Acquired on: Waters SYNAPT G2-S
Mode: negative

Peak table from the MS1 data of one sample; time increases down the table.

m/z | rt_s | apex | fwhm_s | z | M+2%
1090.591 | 1046 | 3.1e2 | 26 | - | -
227.082 | 1046 | 3.0e2 | 69 | - | -
195.990 | 1046 | 2.7e2 | 20 | - | -
329.812 | 1049 | 3.1e2 | 99 | - | -
323.069 | 1049 | 3.1e2 | 142 | - | -
278.041 | 1049 | 2.8e2 | 75 | - | -
1029.460 | 1049 | 2.2e2 | 20 | - | -
397.081 | 1052 | 5.6e2 | 326 | - | -
1061.443 | 1052 | 5.3e2 | 145 | 1 | -
360.841 | 1052 | 3.2e2 | 23 | - | -
202.985 | 1052 | 2.6e2 | 26 | - | -
133.998 | 1052 | 2.5e2 | 23 | - | -
612.169 | 1052 | 2.5e2 | 24 | - | -
612.086 | 1052 | 2.4e2 | 47 | - | -
1078.591 | 1055 | 5.3e2 | 26 | 1 | -
1024.561 | 1055 | 5.3e2 | 17 | - | -
228.819 | 1055 | 5.0e2 | 210 | - | -
337.114 | 1055 | 4.5e2 | 265 | - | -
315.079 | 1055 | 3.0e2 | 52 | - | -
286.964 | 1055 | 3.0e2 | 78 | - | -
443.139 | 1055 | 2.5e2 | 20 | - | -
1050.575 | 1058 | 5.8e2 | 29 | - | -
280.863 | 1058 | 3.3e2 | 55 | - | -
499.183 | 1058 | 2.7e2 | 23 | - | -
411.233 | 1058 | 2.5e2 | 26 | - | -
144.939 | 1058 | 2.3e2 | 26 | - | -
290.035 | 1058 | 2.2e2 | 52 | - | -
740.404 | 1058 | 2.1e2 | 15 | - | -
517.200 | 1058 | 2.1e2 | 43 | - | -
222.759 | 1061 | 4.0e2 | 131 | - | -
413.084 | 1061 | 2.6e2 | 35 | - | -
1074.605 | 1065 | 5.8e2 | 29 | 1 | -
367.223 | 1065 | 5.7e2 | 52 | - | -
250.054 | 1065 | 5.4e2 | 248 | - | -
442.731 | 1065 | 5.4e2 | 128 | - | -
1064.585 | 1065 | 4.8e2 | 46 | - | -
502.964 | 1065 | 4.4e2 | 189 | - | -
381.233 | 1065 | 4.2e2 | 78 | - | -
510.960 | 1065 | 3.9e2 | 151 | - | -
172.878 | 1065 | 3.4e2 | 119 | - | -
283.051 | 1065 | 2.9e2 | 52 | - | -
275.066 | 1065 | 2.4e2 | 29 | - | -
725.241 | 1065 | 2.4e2 | 75 | - | -
1091.430 | 1065 | 2.1e2 | 32 | - | -
377.134 | 1068 | 5.0e2 | 130 | - | -
1052.584 | 1068 | 4.5e2 | 20 | - | -
206.918 | 1068 | 3.3e2 | 133 | - | -
237.821 | 1068 | 2.4e2 | 47 | - | -
536.684 | 1068 | 2.4e2 | 23 | - | -
340.815 | 1071 | 5.6e2 | 203 | 3 | -
353.011 | 1071 | 4.0e2 | 154 | - | -
1030.596 | 1071 | 3.8e2 | 17 | - | -
180.793 | 1071 | 2.9e2 | 102 | - | -
229.060 | 1071 | 2.7e2 | 14 | - | -
287.117 | 1071 | 2.6e2 | 67 | - | -
240.958 | 1071 | 2.6e2 | 38 | - | -
300.153 | 1071 | 2.5e2 | 29 | - | -
219.022 | 1075 | 5.3e2 | 318 | - | -
578.661 | 1075 | 3.5e2 | 23 | - | -
216.857 | 1075 | 3.0e2 | 87 | - | -
57.954 | 1075 | 2.7e2 | 64 | - | -
103.938 | 1075 | 2.7e2 | 46 | - | -
327.098 | 1075 | 2.6e2 | 32 | - | -
473.984 | 1075 | 2.4e2 | 72 | - | -
529.231 | 1075 | 2.4e2 | 69 | - | -
736.209 | 1075 | 2.3e2 | 49 | - | -
309.093 | 1078 | 3.8e2 | 116 | - | -
1102.626 | 1078 | 3.3e2 | 23 | - | -
356.783 | 1078 | 3.2e2 | 128 | - | -
225.068 | 1078 | 3.1e2 | 58 | - | -
151.979 | 1078 | 3.0e2 | 32 | - | -
265.011 | 1078 | 2.8e2 | 84 | - | -
594.624 | 1078 | 2.6e2 | 29 | - | -
68.970 | 1078 | 2.2e2 | 20 | - | -
507.961 | 1081 | 4.7e2 | 213 | - | -
251.073 | 1081 | 3.5e2 | 125 | - | -
491.161 | 1081 | 3.3e2 | 98 | - | -
1063.256 | 1081 | 3.1e2 | 26 | - | -
1106.617 | 1081 | 3.0e2 | 20 | - | -
441.042 | 1081 | 2.8e2 | 87 | - | -
363.087 | 1081 | 2.7e2 | 125 | - | -
941.297 | 1084 | 4.2e2 | 159 | - | -
491.178 | 1084 | 3.9e2 | 151 | - | -
293.105 | 1084 | 2.6e2 | 52 | - | -
290.972 | 1084 | 2.3e2 | 79 | - | -
489.123 | 1084 | 2.2e2 | 29 | - | -
344.009 | 1087 | 5.1e2 | 157 | - | -
504.962 | 1087 | 3.6e2 | 159 | - | -
1066.590 | 1087 | 3.3e2 | 32 | - | -
319.111 | 1087 | 3.0e2 | 99 | - | -
313.054 | 1087 | 2.9e2 | 32 | - | -
612.088 | 1087 | 2.8e2 | 64 | - | -
509.961 | 1087 | 2.5e2 | 61 | - | -
784.412 | 1087 | 2.0e2 | 26 | - | -
120.985 | 1090 | 5.5e2 | 84 | - | -
1072.626 | 1090 | 5.0e2 | 18 | - | -
270.110 | 1090 | 4.9e2 | 296 | - | -
517.004 | 1090 | 3.5e2 | 142 | - | -
251.037 | 1090 | 3.4e2 | 64 | - | -
395.244 | 1090 | 2.8e2 | 90 | - | -
296.842 | 1090 | 2.7e2 | 70 | - | -
610.336 | 1090 | 2.7e2 | 116 | - | -
526.662 | 1090 | 2.6e2 | 23 | - | -
278.045 | 1090 | 2.6e2 | 47 | - | -
102.893 | 1090 | 2.5e2 | 29 | - | -
386.971 | 1090 | 2.4e2 | 61 | - | -
297.060 | 1090 | 2.3e2 | 26 | - | -
167.009 | 1090 | 2.1e2 | 32 | - | -
460.990 | 1090 | 2.0e2 | 38 | - | -
349.075 | 1093 | 4.6e2 | 142 | - | -
339.129 | 1093 | 3.4e2 | 58 | - | -
223.016 | 1093 | 2.8e2 | 116 | - | -
474.983 | 1093 | 2.8e2 | 113 | - | -
659.159 | 1093 | 2.6e2 | 75 | - | -
130.944 | 1093 | 2.6e2 | 87 | - | -
169.025 | 1093 | 2.5e2 | 38 | - | -
86.954 | 1093 | 2.3e2 | 26 | - | -
367.079 | 1093 | 2.3e2 | 99 | - | -
1055.486 | 1093 | 2.0e2 | 15 | - | -
296.911 | 1096 | 3.9e2 | 165 | - | -
395.171 | 1096 | 3.0e2 | 96 | - | -
571.138 | 1096 | 2.7e2 | 40 | - | -
527.121 | 1096 | 2.4e2 | 75 | - | -
263.034 | 1096 | 2.4e2 | 69 | - | -
475.986 | 1096 | 2.2e2 | 23 | - | -
207.028 | 1096 | 2.2e2 | 20 | - | -
1104.641 | 1100 | 4.9e2 | 23 | - | -
194.011 | 1100 | 4.8e2 | 367 | - | -
293.035 | 1100 | 3.3e2 | 110 | - | -
352.156 | 1100 | 3.1e2 | 58 | - | -
499.180 | 1100 | 2.7e2 | 64 | - | -
238.978 | 1100 | 2.7e2 | 87 | - | -
274.859 | 1100 | 2.5e2 | 93 | - | -
243.862 | 1100 | 2.0e2 | 17 | - | -
118.881 | 1104 | 5.4e2 | 364 | - | -
731.262 | 1104 | 5.2e2 | 49 | - | -
1118.653 | 1104 | 3.4e2 | 17 | - | -
723.312 | 1104 | 3.3e2 | 82 | - | -
341.144 | 1104 | 2.9e2 | 35 | - | -
411.233 | 1104 | 2.5e2 | 20 | - | -
250.924 | 1104 | 2.4e2 | 26 | - | -
299.077 | 1104 | 2.2e2 | 41 | - | -
429.130 | 1104 | 2.1e2 | 29 | - | -
200.785 | 1107 | 5.0e2 | 242 | - | -
940.299 | 1107 | 4.3e2 | 75 | - | -
425.207 | 1107 | 2.6e2 | 151 | - | -
383.002 | 1107 | 2.6e2 | 18 | - | -
263.034 | 1107 | 2.4e2 | 69 | - | -
270.863 | 1107 | 2.2e2 | 110 | - | -
119.903 | 1107 | 2.1e2 | 58 | - | -
323.033 | 1107 | 2.1e2 | 26 | - | -
817.211 | 1107 | 1.8e2 | 32 | - | -
441.139 | 1110 | 5.1e2 | 305 | 1 | -
505.962 | 1110 | 4.8e2 | 219 | - | -
180.048 | 1110 | 3.8e2 | 151 | - | -
273.862 | 1110 | 3.3e2 | 44 | - | -
879.343 | 1110 | 2.7e2 | 26 | - | -
133.998 | 1110 | 2.6e2 | 98 | - | -
544.114 | 1110 | 2.3e2 | 61 | - | -
286.756 | 1110 | 2.2e2 | 21 | - | -
399.129 | 1110 | 2.1e2 | 26 | - | -
171.040 | 1110 | 2.0e2 | 23 | - | -
150.984 | 1113 | 3.7e2 | 127 | - | -
249.024 | 1113 | 3.3e2 | 61 | - | -
243.070 | 1113 | 3.2e2 | 21 | - | -
287.081 | 1113 | 2.5e2 | 43 | - | -
569.126 | 1113 | 2.4e2 | 20 | - | -
301.054 | 1113 | 2.3e2 | 55 | - | -
471.160 | 1113 | 2.1e2 | 107 | - | -
738.392 | 1113 | 1.9e2 | 29 | - | -
411.170 | 1116 | 2.9e2 | 131 | - | -
397.186 | 1116 | 2.7e2 | 84 | - | -
265.908 | 1116 | 2.6e2 | 70 | - | -
345.010 | 1116 | 2.5e2 | 90 | - | -
216.856 | 1116 | 2.5e2 | 35 | - | -
275.066 | 1116 | 2.3e2 | 35 | - | -
954.301 | 1116 | 2.0e2 | 29 | - | -
355.155 | 1116 | 1.9e2 | 23 | - | -
136.841 | 1119 | 5.8e2 | 282 | - | -
506.961 | 1119 | 5.4e2 | 209 | - | -
382.036 | 1119 | 3.0e2 | 113 | - | -
247.079 | 1119 | 3.0e2 | 50 | - | -
257.081 | 1119 | 2.7e2 | 15 | - | -
211.056 | 1119 | 2.6e2 | 52 | - | -
209.005 | 1119 | 2.5e2 | 116 | - | -
143.899 | 1119 | 2.3e2 | 73 | - | -
955.301 | 1119 | 2.1e2 | 26 | - | -
299.091 | 1119 | 2.0e2 | 49 | - | -
366.740 | 1119 | 1.8e2 | 43 | - | -
135.845 | 1119 | 1.8e2 | 43 | - | -
599.161 | 1119 | 1.8e2 | 21 | - | -
230.902 | 1122 | 4.8e2 | 326 | - | -
292.846 | 1122 | 3.3e2 | 38 | - | -
327.137 | 1122 | 3.0e2 | 52 | - | -
269.077 | 1122 | 2.5e2 | 49 | - | -
308.042 | 1122 | 2.4e2 | 26 | - | -
194.916 | 1122 | 2.4e2 | 72 | - | -
474.111 | 1122 | 2.2e2 | 32 | - | -
505.168 | 1122 | 2.2e2 | 32 | - | -
248.941 | 1125 | 4.2e2 | 124 | - | -
